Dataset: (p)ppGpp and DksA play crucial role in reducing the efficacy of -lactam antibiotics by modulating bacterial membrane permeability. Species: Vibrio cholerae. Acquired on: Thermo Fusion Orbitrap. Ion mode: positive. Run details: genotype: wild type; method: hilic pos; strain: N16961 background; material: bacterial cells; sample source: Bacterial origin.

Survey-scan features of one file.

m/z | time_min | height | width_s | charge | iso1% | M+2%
133.1336 | 19.60 | 8.3e3 | 73 | - | - | -
804.6043 | 19.60 | 7.7e3 | 9 | - | - | -
188.9576 | 19.60 | 6.9e3 | 27 | - | - | -
368.2199 | 19.60 | 6.7e3 | 11 | - | - | -
156.1383 | 19.60 | 6.1e3 | 43 | - | - | -
452.3946 | 19.63 | 7.3e4 | 11 | 1 | 26 | -
394.3528 | 19.63 | 6.2e4 | 9 | - | - | -
293.1748 | 19.63 | 6.0e4 | 11 | 1 | 19 | -
149.0597 | 19.63 | 5.5e4 | 9 | - | - | -
353.0786 | 19.63 | 5.2e4 | 9 | - | - | -
315.1227 | 19.63 | 4.8e4 | 9 | - | - | -
332.1493 | 19.63 | 4.8e4 | 9 | - | - | -
205.0859 | 19.63 | 4.6e4 | 11 | - | - | -
408.3684 | 19.63 | 4.0e4 | 9 | - | - | -
163.0754 | 19.63 | 3.6e4 | 9 | - | - | -
343.1540 | 19.63 | 3.5e4 | 9 | - | - | -
371.3265 | 19.63 | 3.4e4 | 9 | - | - | -
380.3371 | 19.63 | 3.1e4 | 9 | - | - | -
208.1696 | 19.63 | 3.0e4 | 12 | - | - | -
307.1905 | 19.63 | 2.9e4 | 11 | - | - | -
360.1806 | 19.63 | 2.3e4 | 7 | - | - | -
210.1852 | 19.63 | 2.2e4 | 11 | - | - | -
191.1040 | 19.63 | 2.1e4 | 46 | - | - | -
381.1100 | 19.63 | 1.6e4 | 7 | - | - | -
237.1962 | 19.63 | 1.6e4 | 12 | - | - | -
306.3003 | 19.63 | 1.6e4 | 18 | - | - | -
459.3084 | 19.63 | 1.5e4 | 7 | - | - | -
331.1307 | 19.63 | 1.4e4 | 7 | - | - | -
313.1435 | 19.63 | 1.2e4 | 9 | - | - | -
272.2584 | 19.63 | 1.1e4 | 11 | - | - | -
356.3160 | 19.63 | 9.9e3 | 11 | - | - | -
458.3841 | 19.63 | 9.7e3 | 11 | - | - | -
321.2061 | 19.63 | 9.2e3 | 11 | - | - | -
294.2064 | 19.63 | 7.8e3 | 9 | - | - | -
174.0775 | 19.63 | 7.2e3 | 12 | - | - | -
356.3523 | 19.66 | 8.1e4 | 16 | 1 | 25 | -
394.3083 | 19.66 | 4.9e4 | 14 | 1 | 20 | -
352.3210 | 19.66 | 2.3e4 | 12 | 1 | 37 | -
88.0217 | 19.66 | 2.3e4 | 11 | - | - | -
318.2064 | 19.66 | 2.0e4 | 11 | - | - | -
402.9556 | 19.66 | 1.9e4 | 9 | - | - | -
507.2280 | 19.66 | 1.8e4 | 9 | - | - | -
335.0142 | 19.66 | 1.8e4 | 7 | - | - | -
364.3421 | 19.66 | 1.7e4 | 9 | - | - | -
404.9556 | 19.66 | 1.7e4 | 11 | - | - | -
701.0053 | 19.66 | 1.6e4 | 9 | - | - | -
148.0250 | 19.66 | 1.6e4 | 9 | - | - | -
425.3050 | 19.66 | 1.3e4 | 12 | - | - | -
428.3370 | 19.66 | 1.2e4 | 14 | - | - | -
269.0269 | 19.66 | 1.2e4 | 7 | - | - | -
320.3161 | 19.66 | 9.1e3 | 7 | - | - | -
110.0714 | 19.66 | 8.7e3 | 105 | - | - | -
310.3105 | 19.66 | 8.5e3 | 12 | - | - | -
118.0652 | 19.66 | 7.1e3 | 18 | - | - | -
338.3417 | 19.69 | 6.5e4 | 16 | 1 | 28 | -
125.1074 | 19.69 | 5.5e4 | 20 | - | - | -
367.2381 | 19.69 | 5.3e4 | 12 | 1 | 30 | -
384.3473 | 19.69 | 5.1e4 | 16 | 1 | 29 | -
429.2403 | 19.69 | 4.3e4 | 14 | 1 | 37 | -
409.2715 | 19.69 | 3.9e4 | 14 | 1 | 24 | -
388.3422 | 19.69 | 3.7e4 | 14 | 1 | 25 | -
414.4055 | 19.69 | 3.2e4 | 21 | - | - | -
422.3031 | 19.69 | 2.5e4 | 16 | - | - | -
362.9741 | 19.69 | 2.1e4 | 16 | - | - | -
442.4004 | 19.69 | 1.8e4 | 18 | - | - | -
354.3368 | 19.69 | 9.7e3 | 9 | - | - | -
311.1642 | 19.69 | 9.1e3 | 9 | - | - | -
286.7766 | 19.69 | 8.8e3 | 130 | - | - | -
159.0917 | 19.69 | 7.3e3 | 7 | - | - | -
132.0656 | 19.69 | 6.5e3 | 32 | - | - | -
457.2715 | 19.72 | 1.3e4 | 16 | - | - | -
384.7722 | 19.72 | 1.2e4 | 12 | - | - | -
235.1230 | 19.72 | 1.0e4 | 9 | - | - | -
408.7229 | 19.72 | 8.9e3 | 75 | - | - | -
399.3471 | 19.72 | 8.8e3 | 11 | - | - | -
144.9822 | 19.72 | 7.8e3 | 48 | - | - | -
122.0965 | 19.75 | 1.4e4 | 18 | - | - | -
224.1070 | 19.75 | 1.2e4 | 7 | - | - | -
334.7903 | 19.75 | 7.6e3 | 52 | - | - | -
174.1601 | 19.78 | 7.1e4 | 172 | - | - | -
353.2224 | 19.78 | 5.0e4 | 14 | 1 | 26 | -
444.4047 | 19.78 | 1.6e4 | 18 | - | - | -
447.3470 | 19.78 | 1.2e4 | 21 | - | - | -
274.8265 | 19.78 | 9.3e3 | 39 | - | - | -
482.6554 | 19.78 | 6.1e3 | 9 | - | - | -
531.4079 | 19.81 | 3.0e4 | 18 | 1 | 31 | -
427.3784 | 19.81 | 1.8e4 | 25 | - | - | -
462.3612 | 19.81 | 1.8e4 | 21 | - | - | -
170.1540 | 19.81 | 1.6e4 | 27 | - | - | -
569.3639 | 19.81 | 1.1e4 | 18 | - | - | -
483.2906 | 19.81 | 9.3e3 | 27 | - | - | -
129.1387 | 19.81 | 8.7e3 | 119 | - | - | -
415.4088 | 19.81 | 7.9e3 | 9 | - | - | -
465.3341 | 19.81 | 7.4e3 | 14 | - | - | -
97.0762 | 19.84 | 1.5e4 | 52 | - | - | -
344.2657 | 19.84 | 1.0e4 | 60 | - | - | -
306.2428 | 19.84 | 7.2e3 | 14 | - | - | -
222.1126 | 19.84 | 6.6e3 | 18 | - | - | -
269.2112 | 19.84 | 5.9e3 | 37 | - | - | -
181.1699 | 19.87 | 8.5e4 | 18 | 1 | 12 | -
690.5070 | 19.87 | 2.1e4 | 23 | 1 | 46 | -
326.7379 | 19.87 | 2.0e4 | 108 | - | - | -
169.0761 | 19.87 | 1.1e4 | 21 | - | - | -
716.5225 | 19.87 | 1.0e4 | 25 | - | - | -
484.6528 | 19.87 | 7.8e3 | 43 | - | - | -
284.7795 | 19.87 | 7.8e3 | 71 | - | - | -
388.7202 | 19.87 | 7.5e3 | 23 | - | - | -
456.6315 | 19.87 | 6.6e3 | 16 | - | - | -
269.0995 | 19.90 | 1.1e4 | 21 | - | - | -
286.7846 | 19.90 | 7.7e3 | 25 | - | - | -
195.1856 | 19.93 | 8.8e4 | 12 | 1 | 15 | -
288.2898 | 19.93 | 2.7e4 | 21 | - | - | -
701.4096 | 19.93 | 2.6e4 | 23 | 1 | 50 | -
237.2326 | 19.93 | 2.1e4 | 14 | - | - | -
223.2169 | 19.93 | 1.8e4 | 12 | - | - | -
209.2013 | 19.93 | 1.8e4 | 12 | - | - | -
212.8423 | 19.93 | 7.2e3 | 23 | - | - | -
500.6269 | 19.93 | 7.0e3 | 28 | - | - | -
376.7879 | 19.93 | 6.0e3 | 16 | - | - | -
663.4537 | 19.96 | 7.9e4 | 18 | 1 | 48 | 11
721.5069 | 19.96 | 6.3e4 | 21 | 1 | 53 | 10
139.1230 | 19.96 | 4.9e4 | 27 | - | - | -
167.1543 | 19.96 | 2.7e4 | 23 | - | - | -
246.7896 | 19.96 | 1.0e4 | 110 | - | - | -
537.3950 | 19.96 | 9.7e3 | 20 | - | - | -
586.6536 | 19.96 | 7.3e3 | 14 | - | - | -
99.0554 | 19.96 | 6.7e3 | 92 | - | - | -
179.0638 | 19.96 | 6.2e3 | 18 | - | - | -
515.4130 | 19.99 | 4.2e4 | 18 | 1 | 27 | -
153.1387 | 19.99 | 2.7e4 | 25 | - | - | -
573.4661 | 19.99 | 1.8e4 | 18 | - | - | -
372.7462 | 19.99 | 7.5e3 | 52 | - | - | -
560.6298 | 19.99 | 6.0e3 | 14 | - | - | -
244.7921 | 20.02 | 3.3e4 | 110 | - | - | -
122.9246 | 20.02 | 6.8e3 | 27 | - | - | -
548.5066 | 20.02 | 6.4e3 | 14 | - | - | -
274.2741 | 20.05 | 1.6e4 | 27 | - | - | -
600.5200 | 20.05 | 1.1e4 | 25 | - | - | -
474.6030 | 20.05 | 8.7e3 | 87 | - | - | -
276.8316 | 20.05 | 7.8e3 | 64 | - | - | -
684.2030 | 20.08 | 2.5e4 | 37 | 1 | 57 | 41
111.0918 | 20.08 | 2.2e4 | 59 | - | - | -
382.6989 | 20.08 | 1.6e4 | 89 | - | - | -
328.7356 | 20.08 | 9.9e3 | 75 | - | - | -
611.1848 | 20.08 | 8.7e3 | 94 | 1 | 63 | -
312.7615 | 20.08 | 6.0e3 | 43 | - | - | -
574.4695 | 20.08 | 5.8e3 | 18 | - | - | -
202.1802 | 20.11 | 4.6e4 | 50 | - | - | -
458.6288 | 20.11 | 1.1e4 | 87 | - | - | -
366.7250 | 20.11 | 8.4e3 | 66 | - | - | -
292.7980 | 20.11 | 8.0e3 | 66 | - | - | -
360.7092 | 20.11 | 7.6e3 | 92 | - | - | -
236.8315 | 20.11 | 7.2e3 | 50 | - | - | -
628.5513 | 20.17 | 1.3e4 | 27 | - | - | -
320.7223 | 20.17 | 1.3e4 | 105 | - | - | -
366.7307 | 20.17 | 8.5e3 | 73 | - | - | -
221.1107 | 20.20 | 3.3e4 | 12 | - | - | -
300.7534 | 20.20 | 2.5e4 | 87 | - | - | -
758.2219 | 20.20 | 2.2e4 | 48 | - | - | -
144.1384 | 20.20 | 2.0e4 | 60 | - | - | -
163.1230 | 20.20 | 2.0e4 | 21 | - | - | -
402.6680 | 20.20 | 1.1e4 | 96 | - | - | -
424.6968 | 20.20 | 8.8e3 | 66 | - | - | -
292.7926 | 20.20 | 7.0e3 | 41 | - | - | -
352.7619 | 20.20 | 6.9e3 | 66 | - | - | -
400.6705 | 20.22 | 2.2e4 | 80 | - | - | -
374.6859 | 20.22 | 1.4e4 | 105 | - | - | -
532.5616 | 20.22 | 9.7e3 | 91 | - | - | -
546.6531 | 20.22 | 7.9e3 | 50 | - | - | -
442.6550 | 20.22 | 7.7e3 | 20 | - | - | -
410.7203 | 20.22 | 7.1e3 | 68 | - | - | -
450.7207 | 20.22 | 6.0e3 | 21 | - | - | -
759.2223 | 20.25 | 1.8e4 | 37 | 1 | 75 | 44
304.2999 | 20.25 | 9.5e3 | 114 | - | - | -
368.7224 | 20.25 | 8.3e3 | 87 | - | - | -
256.2635 | 20.25 | 7.8e3 | 55 | - | - | -
128.1071 | 20.25 | 6.9e3 | 23 | - | - | -
362.7145 | 20.25 | 6.7e3 | 83 | - | - | -
534.5591 | 20.28 | 9.2e3 | 44 | - | - | -
235.1904 | 20.28 | 8.0e3 | 37 | - | - | -
145.1336 | 20.28 | 7.1e3 | 174 | - | - | -
219.1744 | 20.28 | 6.9e3 | 18 | - | - | -
520.6295 | 20.28 | 6.0e3 | 25 | - | - | -
242.7948 | 20.31 | 4.5e4 | 115 | - | - | -
316.7274 | 20.31 | 2.7e4 | 105 | - | - | -
304.7481 | 20.31 | 1.2e4 | 142 | - | - | -
656.5826 | 20.31 | 1.1e4 | 30 | - | - | -
436.6472 | 20.31 | 6.9e3 | 57 | - | - | -
384.6963 | 20.34 | 2.0e4 | 89 | - | - | -
562.6272 | 20.34 | 7.8e3 | 64 | - | - | -
203.0811 | 20.34 | 7.4e3 | 119 | - | - | -
138.9195 | 20.34 | 7.1e3 | 68 | - | - | -
170.8593 | 20.34 | 6.2e3 | 44 | - | - | -
426.6943 | 20.37 | 9.3e3 | 75 | - | - | -
308.7720 | 20.37 | 8.8e3 | 73 | - | - | -
476.6004 | 20.37 | 7.8e3 | 44 | - | - | -
258.2792 | 20.40 | 3.1e4 | 11 | - | - | -
398.6731 | 20.40 | 1.6e4 | 75 | - | - | -
832.2405 | 20.40 | 1.0e4 | 50 | - | - | -
269.8137 | 20.40 | 9.2e3 | 89 | - | - | -
